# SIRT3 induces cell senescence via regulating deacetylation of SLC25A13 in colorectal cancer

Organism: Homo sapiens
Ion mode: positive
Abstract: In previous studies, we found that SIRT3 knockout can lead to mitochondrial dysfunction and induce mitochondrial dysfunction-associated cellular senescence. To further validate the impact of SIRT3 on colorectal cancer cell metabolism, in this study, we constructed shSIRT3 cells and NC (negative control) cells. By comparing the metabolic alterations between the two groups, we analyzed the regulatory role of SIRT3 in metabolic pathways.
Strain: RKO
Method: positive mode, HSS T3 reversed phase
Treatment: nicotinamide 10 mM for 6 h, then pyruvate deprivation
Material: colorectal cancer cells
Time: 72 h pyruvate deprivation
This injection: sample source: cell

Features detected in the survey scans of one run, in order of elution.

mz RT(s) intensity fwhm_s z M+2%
86.097 741 5.6e5 16 - -
94.045 741 4.7e5 6 - -
536.426 741 4.0e5 5 - -
284.293 742 1.7e6 6 - -
545.400 742 4.1e5 9 - -
547.356 742 3.5e5 8 - -
313.272 742 1.3e6 7 - -
322.270 742 6.9e5 9 - -
570.335 743 1.9e6 5 1 -
275.121 743 4.5e5 7 - -
90.008 743 3.6e5 6 - -
476.272 744 2.8e6 9 1 -
502.288 744 1.6e6 11 1 -
320.254 744 1.5e6 5 - -
450.296 744 1.2e6 6 - -
436.280 744 7.9e5 6 - -
147.097 744 6.5e5 13 - -
276.267 744 6.5e5 33 - -
299.257 744 3.6e5 6 - -
295.635 744 3.4e5 8 - -
102.128 745 2.0e6 27 - -
258.241 745 1.8e6 6 1 -
339.288 745 1.6e6 8 1 -
328.319 745 1.5e6 5 1 -
155.993 745 5.3e5 16 - -
445.310 745 4.4e5 4 - -
124.093 745 3.5e5 12 - -
413.264 746 1.5e6 4 1 -
352.229 746 7.0e5 4 - -
359.292 746 5.5e5 4 - -
370.329 746 4.8e5 8 - -
383.202 747 4.2e6 3 - -
88.076 747 2.2e6 20 - -
147.086 747 9.0e5 12 - -
420.312 747 7.1e5 6 - -
110.016 747 3.9e5 8 - -
90.008 748 4.3e5 10 - -
313.233 749 5.4e5 3 - -
272.257 749 2.3e6 3 1 -
208.068 749 2.3e6 3 - -
121.028 749 2.1e6 3 - -
294.151 750 3.5e6 3 - -
301.139 750 1.2e6 3 - -
183.988 750 4.3e5 15 - -
283.262 751 3.5e6 7 1 -
790.568 751 3.3e6 4 1 -
726.501 751 3.0e6 5 1 -
384.345 751 2.4e6 8 1 -
340.283 751 2.1e6 4 1 -
370.276 751 1.5e6 44 - -
224.127 751 1.3e6 28 - -
712.520 751 1.1e6 5 1 -
828.547 751 8.6e5 5 1 -
723.538 751 8.0e5 3 - -
375.273 751 6.5e5 4 - -
324.288 751 6.4e5 8 - -
544.335 751 5.6e5 4 - -
346.266 751 5.3e5 9 - -
378.207 751 3.8e5 3 - -
704.551 751 3.5e5 10 - -
530.319 752 3.8e6 5 1 -
766.568 752 3.7e6 5 1 -
752.516 752 3.4e6 5 1 -
738.537 752 3.1e6 5 1 -
798.535 752 3.0e6 5 1 -
794.562 752 2.9e6 4 1 -
816.583 752 2.9e6 5 1 -
804.548 752 2.8e6 4 1 -
714.537 752 2.8e6 5 1 -
338.340 752 2.8e6 12 1 -
830.563 752 2.7e6 4 1 -
84.508 752 2.6e6 10 - -
86.951 752 2.4e6 4 - -
742.531 752 2.2e6 6 1 -
832.579 752 2.2e6 6 1 -
814.568 752 1.8e6 5 1 -
770.502 752 1.6e6 5 1 -
764.553 752 1.4e6 5 1 -
406.327 752 1.4e6 5 - -
383.329 752 1.3e6 7 1 -
83.836 752 1.3e6 4 - -
86.949 752 1.3e6 4 - -
796.519 752 1.3e6 5 1 -
265.251 752 1.2e6 8 - -
421.108 752 1.2e6 6 - -
700.486 752 1.2e6 5 1 -
824.552 752 1.2e6 5 1 -
404.314 752 1.1e6 4 - -
802.531 752 1.1e6 5 1 -
856.579 752 1.1e6 5 1 -
788.551 752 1.1e6 5 1 -
87.062 752 1.0e6 4 - -
725.555 752 9.9e5 4 - -
542.319 752 9.7e5 4 - -
86.727 752 9.0e5 4 - -
840.582 752 8.3e5 4 1 -
89.841 752 7.9e5 5 - -
778.532 752 7.1e5 5 1 -
83.835 752 7.0e5 4 - -
596.352 752 6.7e5 5 - -
87.061 752 6.3e5 4 - -
858.592 752 6.1e5 4 - -
178.158 752 5.4e5 58 - -
753.585 752 5.3e5 4 - -
773.524 752 5.3e5 6 - -
842.597 752 5.2e5 6 - -
854.561 752 5.1e5 6 - -
86.726 752 4.9e5 7 - -
534.293 752 4.8e5 3 - -
83.948 752 4.8e5 4 - -
140.068 752 4.8e5 4 - -
838.624 752 4.7e5 5 - -
416.153 752 4.5e5 9 - -
280.262 752 4.4e5 3 - -
367.334 752 4.2e5 11 - -
89.840 752 4.2e5 4 - -
89.953 752 4.1e5 4 - -
663.451 752 4.1e5 4 - -
82.283 752 4.0e5 4 - -
86.838 752 3.9e5 4 - -
508.375 752 3.5e5 5 - -
822.535 752 3.3e5 5 - -
685.432 753 4.2e5 5 - -
134.096 755 1.2e6 4 - -
96.841 755 9.2e5 4 - -
123.092 756 1.7e6 5 1 -
214.216 756 1.2e6 4 - -
130.159 756 1.3e6 66 - -
162.110 756 4.1e5 9 - -
124.082 756 3.8e5 5 - -
147.097 757 6.9e5 24 - -
352.229 757 6.4e5 5 - -
174.127 757 5.8e5 4 - -
311.304 758 2.0e6 5 1 -
101.071 758 4.2e5 13 - -
299.257 758 4.2e5 5 - -
278.247 758 3.3e5 11 - -
228.231 760 4.4e6 4 1 -
425.212 760 1.9e6 4 - -
90.008 760 1.2e6 5 - -
340.356 760 1.1e6 9 1 -
132.035 760 5.0e5 12 - -
467.331 760 4.4e5 29 - -
196.016 761 4.0e6 6 - -
131.533 761 3.1e6 15 - -
102.128 761 2.5e6 26 - -
221.011 761 1.3e6 7 - -
111.522 761 1.3e6 18 - -
90.507 761 1.1e6 16 - -
109.524 761 1.1e6 7 - -
94.045 761 8.1e5 6 - -
348.288 761 7.8e5 4 - -
415.259 761 7.6e5 7 - -
758.058 761 5.1e5 10 - -
99.512 761 4.3e5 9 - -
371.277 761 4.2e5 11 - -
91.505 761 3.8e5 23 - -
113.963 762 5.0e6 6 - -
110.520 762 2.8e6 7 - -
110.518 762 2.7e6 7 - -
180.989 762 2.3e6 5 - -
181.014 762 2.2e6 20 - -
109.521 762 2.1e6 6 - -
99.014 762 2.1e6 6 - -
223.987 762 1.6e6 9 - -
88.509 762 1.4e6 6 - -
90.009 762 1.4e6 4 - -
179.985 762 1.3e6 5 - -
170.984 762 1.3e6 5 - -
406.746 762 1.2e6 5 2 -
226.011 762 1.1e6 7 - -
153.010 762 1.1e6 6 - -
294.151 762 8.0e5 4 - -
131.035 762 7.7e5 6 - -
171.992 762 7.6e5 5 - -
99.013 762 6.5e5 15 - -
75.100 762 5.4e5 8 - -
744.492 762 5.2e5 6 - -
181.987 762 4.9e5 3 - -
228.006 762 4.9e5 7 - -
828.546 762 4.8e5 4 - -
166.990 762 4.7e5 3 - -
111.968 762 4.5e5 5 - -
856.577 762 4.4e5 8 - -
165.982 762 4.4e5 9 - -
399.738 762 4.3e5 9 - -
445.733 762 4.2e5 3 - -
167.981 762 4.0e5 6 - -
128.950 762 3.5e5 7 - -
159.969 762 3.3e5 5 - -
137.987 762 3.2e5 6 - -
163.990 763 4.9e6 6 1 -
224.011 763 3.8e6 5 - -
407.754 763 3.1e6 5 2 -
141.958 763 2.9e6 6 - -
152.994 763 2.3e6 7 - -
97.514 763 2.1e6 6 - -
798.536 763 2.0e6 6 1 27
203.021 763 1.8e6 5 - -
420.762 763 1.7e6 5 2 -
